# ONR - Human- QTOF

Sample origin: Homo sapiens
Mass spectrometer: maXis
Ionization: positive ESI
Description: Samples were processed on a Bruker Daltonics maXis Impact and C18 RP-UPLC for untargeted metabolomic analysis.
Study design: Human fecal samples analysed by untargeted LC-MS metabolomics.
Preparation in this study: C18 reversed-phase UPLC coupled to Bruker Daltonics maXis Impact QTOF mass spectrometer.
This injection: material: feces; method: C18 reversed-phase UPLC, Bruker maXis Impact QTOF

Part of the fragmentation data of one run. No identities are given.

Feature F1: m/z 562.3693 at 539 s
strong (>30%): 562.368
weak (<5%): 89.059 133.085 177.112 282.280 310.315 333.185 559.417 559.510 560.423

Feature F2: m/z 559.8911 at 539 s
strong (>30%): 89.060 133.086 166.089 177.112 301.213 302.214 333.191 526.460

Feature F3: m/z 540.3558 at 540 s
strong (>30%): 540.356
weak (<5%): 89.059 133.086 200.952 223.065 284.297 299.065 333.193 377.212 537.343

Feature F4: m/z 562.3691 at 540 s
strong (>30%): 562.369
weak (<5%): 89.058 131.072 133.085 144.078 166.088 282.281 299.303 309.329 310.309 311.311 333.198 559.131 559.414 560.135 560.424

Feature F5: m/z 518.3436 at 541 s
strong (>30%): 518.341
medium (5-30%): 515.388
weak (<5%): 89.060 133.085 166.088 516.396

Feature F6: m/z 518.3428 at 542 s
strong (>30%): 518.342
medium (5-30%): 515.388
weak (<5%): 80.948 89.059 133.086 221.138 377.217 515.323 516.409

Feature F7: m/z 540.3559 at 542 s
strong (>30%): 540.355
weak (<5%): 89.060 133.086 144.075 197.073 200.951 223.061 225.045 237.111 268.998 285.012 286.013 299.059 301.061 355.067 377.217 537.288 537.839

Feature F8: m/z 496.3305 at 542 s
strong (>30%): 496.328
weak (<5%): 102.067 123.044 133.084 144.077 158.965 197.077 494.573

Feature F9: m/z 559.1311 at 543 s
strong (>30%): 559.127
medium (5-30%): 133.086 177.086 557.378

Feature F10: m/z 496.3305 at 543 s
strong (>30%): 496.329
weak (<5%): 89.061 97.099 128.956 494.560

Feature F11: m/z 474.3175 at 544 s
strong (>30%): 474.316
medium (5-30%): 251.048 471.364 472.374
weak (<5%): 89.058 200.952

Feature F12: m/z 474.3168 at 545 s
strong (>30%): 474.316
medium (5-30%): 132.989 251.047 471.361 472.371

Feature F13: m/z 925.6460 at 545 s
strong (>30%): 925.643
weak (<5%): 226.955 922.005

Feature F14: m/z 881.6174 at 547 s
strong (>30%): 881.618
weak (<5%): 879.554

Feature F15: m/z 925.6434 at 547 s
strong (>30%): 925.643
medium (5-30%): 922.013
weak (<5%): 923.005

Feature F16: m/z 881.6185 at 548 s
strong (>30%): 881.618
weak (<5%): 200.952 386.191

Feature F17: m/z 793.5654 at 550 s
strong (>30%): 793.566
weak (<5%): 790.555

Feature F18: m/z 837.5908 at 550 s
strong (>30%): 837.592
weak (<5%): 184.076 778.602

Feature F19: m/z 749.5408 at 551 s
strong (>30%): 749.537
weak (<5%): 200.952 216.920 341.151 747.470

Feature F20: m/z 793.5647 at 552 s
strong (>30%): 793.564
weak (<5%): 197.080

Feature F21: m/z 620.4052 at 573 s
strong (>30%): 477.989 540.006 558.016
medium (5-30%): 289.943 331.954 351.958 393.971 413.975 415.972 455.989 457.985 475.993 541.007
weak (<5%): 353.957

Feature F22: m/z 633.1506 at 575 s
strong (>30%): 633.150
medium (5-30%): 357.068
weak (<5%): 73.047 143.082 179.102 226.045 268.998 287.006 300.066 311.287 355.068 356.067 358.071 373.095 631.458

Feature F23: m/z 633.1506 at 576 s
strong (>30%): 633.149
medium (5-30%): 357.068
weak (<5%): 225.066 346.785 355.068 356.077 358.070 631.447

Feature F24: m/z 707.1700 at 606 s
strong (>30%): 707.169
weak (<5%): 80.948 167.057 175.038 197.077 200.948 223.063 224.061 284.815 285.009 287.008 300.069 301.065 355.075 357.064 359.027 704.558 705.435

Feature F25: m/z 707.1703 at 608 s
strong (>30%): 707.168
medium (5-30%): 357.067
weak (<5%): 123.042 184.891 226.949 286.000 299.062 346.790 355.070 356.073 359.025 373.097 705.467

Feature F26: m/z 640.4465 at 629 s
strong (>30%): 640.444
medium (5-30%): 123.042 138.909 162.906 184.889 267.123 283.264 284.816 295.148 311.294 329.146 638.611

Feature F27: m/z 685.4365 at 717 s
strong (>30%): 685.436

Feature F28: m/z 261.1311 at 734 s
strong (>30%): 261.130
weak (<5%): 161.097 164.111 259.113

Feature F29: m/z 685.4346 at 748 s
strong (>30%): 685.436
medium (5-30%): 132.987 158.963 429.092 683.434
weak (<5%): 123.041 197.077 209.077 226.951 255.120 293.171 299.057 379.172 395.174 682.330 683.072 683.363 683.627

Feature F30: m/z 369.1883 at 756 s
strong (>30%): 90.977 123.039 163.000 177.087 179.067 183.062 195.096 209.078 237.106 295.151 309.163 367.173 369.183

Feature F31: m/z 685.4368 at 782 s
strong (>30%): 685.435
medium (5-30%): 121.062 158.965 179.067 181.086 197.075 216.923 226.953 237.106 309.171 683.431 683.627
weak (<5%): 107.969 123.042 183.064 209.078 323.150 329.161

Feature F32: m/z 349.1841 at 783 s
strong (>30%): 349.183
medium (5-30%): 235.094 293.138 347.172
weak (<5%): 80.947 123.039 163.074 201.051 213.011 294.142

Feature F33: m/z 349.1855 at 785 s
strong (>30%): 349.183
medium (5-30%): 209.078 347.168
weak (<5%): 90.977 293.138 347.249

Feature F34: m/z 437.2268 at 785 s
strong (>30%): 107.966 123.041 147.004 181.085 217.102 223.097 267.120 321.167 435.218 435.264
medium (5-30%): 163.071 194.090 197.079 205.085 209.078 249.109

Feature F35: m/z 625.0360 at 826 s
strong (>30%): 622.029
medium (5-30%): 540.006 623.032

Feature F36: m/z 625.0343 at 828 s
strong (>30%): 622.029
medium (5-30%): 540.006 623.032
